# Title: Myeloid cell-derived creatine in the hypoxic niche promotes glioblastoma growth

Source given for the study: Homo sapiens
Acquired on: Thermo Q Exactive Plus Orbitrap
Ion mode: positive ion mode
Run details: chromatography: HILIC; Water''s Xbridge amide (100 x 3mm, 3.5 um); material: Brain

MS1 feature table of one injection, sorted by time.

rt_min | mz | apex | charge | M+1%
3.28 | 420.201 | 8.6e5 | - | -
3.28 | 180.102 | 7.7e5 | - | -
3.28 | 410.253 | 7.6e5 | - | -
3.28 | 179.064 | 5.9e5 | - | -
3.28 | 441.131 | 4.7e5 | - | -
3.28 | 451.280 | 4.4e5 | 1 | 29
3.28 | 461.228 | 3.8e5 | - | -
3.28 | 199.180 | 2.1e5 | - | -
3.28 | 329.207 | 1.5e5 | - | -
3.28 | 256.175 | 1.3e5 | - | -
3.31 | 412.269 | 2.2e6 | 1 | 20
3.31 | 196.133 | 1.7e6 | - | -
3.31 | 360.310 | 1.5e6 | - | -
3.31 | 333.182 | 1.4e6 | 1 | 23
3.31 | 245.186 | 1.3e6 | - | -
3.31 | 418.363 | 1.0e6 | - | -
3.31 | 530.266 | 8.7e5 | - | -
3.31 | 224.185 | 8.4e5 | - | -
3.31 | 509.337 | 7.8e5 | - | -
3.31 | 317.208 | 7.5e5 | - | -
3.31 | 207.159 | 7.0e5 | - | -
3.31 | 190.912 | 6.1e5 | - | -
3.31 | 277.216 | 5.9e5 | - | -
3.31 | 243.149 | 4.0e5 | - | -
3.31 | 344.258 | 3.4e5 | - | -
3.31 | 144.982 | 3.1e5 | - | -
3.31 | 388.317 | 3.0e5 | - | -
3.31 | 372.238 | 2.8e5 | - | -
3.31 | 182.081 | 2.4e5 | - | -
3.31 | 245.115 | 2.1e5 | - | -
3.31 | 174.938 | 2.0e5 | - | -
3.31 | 427.280 | 1.9e5 | - | -
3.31 | 300.201 | 1.9e5 | - | -
3.31 | 268.212 | 1.8e5 | - | -
3.31 | 320.258 | 1.5e5 | - | -
3.31 | 239.149 | 1.0e5 | - | -
3.31 | 419.314 | 7.3e4 | - | -
3.34 | 303.231 | 2.5e6 | 1 | 26
3.34 | 485.358 | 2.3e6 | 1 | 28
3.34 | 353.279 | 1.5e6 | 1 | 24
3.34 | 328.248 | 1.4e6 | 1 | 15
3.34 | 369.274 | 1.0e6 | 1 | 26
3.34 | 349.177 | 1.0e6 | 1 | 19
3.34 | 433.199 | 4.9e5 | - | -
3.34 | 333.203 | 3.7e5 | - | -
3.34 | 347.183 | 3.5e5 | - | -
3.34 | 345.131 | 2.8e5 | - | -
3.34 | 368.316 | 2.7e5 | - | -
3.34 | 331.209 | 2.5e5 | - | -
3.34 | 359.197 | 2.2e5 | - | -
3.34 | 195.123 | 2.1e5 | - | -
3.34 | 285.170 | 1.7e5 | - | -
3.34 | 324.202 | 1.6e5 | - | -
3.34 | 115.087 | 1.5e5 | - | -
3.34 | 416.315 | 1.4e5 | - | -
3.34 | 158.096 | 1.1e5 | - | -
3.34 | 318.191 | 1.1e5 | - | -
3.34 | 165.113 | 8.2e4 | - | -
3.38 | 521.335 | 2.2e6 | 1 | 32
3.38 | 216.196 | 9.6e5 | - | -
3.38 | 243.183 | 9.2e5 | - | -
3.38 | 446.327 | 8.0e5 | - | -
3.38 | 146.117 | 6.3e5 | - | -
3.38 | 147.092 | 6.0e5 | - | -
3.38 | 219.113 | 5.7e5 | - | -
3.38 | 311.221 | 5.2e5 | - | -
3.38 | 293.211 | 4.5e5 | - | -
3.38 | 247.144 | 4.1e5 | - | -
3.38 | 236.128 | 3.3e5 | - | -
3.38 | 182.058 | 2.5e5 | - | -
3.38 | 123.080 | 2.4e5 | - | -
3.38 | 237.160 | 2.3e5 | - | -
3.38 | 453.296 | 2.1e5 | - | -
3.38 | 142.123 | 1.8e5 | - | -
3.38 | 370.222 | 1.6e5 | - | -
3.38 | 186.149 | 1.6e5 | - | -
3.38 | 233.078 | 1.6e5 | - | -
3.38 | 158.154 | 1.4e5 | - | -
3.38 | 205.097 | 8.4e4 | - | -
3.38 | 295.190 | 8.3e4 | - | -
3.41 | 442.293 | 1.9e6 | 1 | 19
3.41 | 172.133 | 1.1e6 | - | -
3.41 | 279.232 | 1.1e6 | - | -
3.41 | 420.310 | 1.0e6 | - | -
3.41 | 383.219 | 7.1e5 | - | -
3.41 | 548.335 | 6.7e5 | - | -
3.41 | 426.319 | 6.5e5 | - | -
3.41 | 251.185 | 5.6e5 | - | -
3.41 | 332.279 | 5.1e5 | - | -
3.41 | 232.191 | 4.3e5 | - | -
3.41 | 430.296 | 4.2e5 | - | -
3.41 | 390.332 | 3.8e5 | - | -
3.41 | 316.223 | 3.5e5 | - | -
3.41 | 426.301 | 3.1e5 | - | -
3.41 | 221.074 | 3.0e5 | - | -
3.41 | 447.178 | 2.9e5 | - | -
3.41 | 289.141 | 2.7e5 | - | -
3.41 | 373.154 | 2.4e5 | - | -
3.41 | 209.165 | 2.4e5 | - | -
3.41 | 181.097 | 2.4e5 | - | -
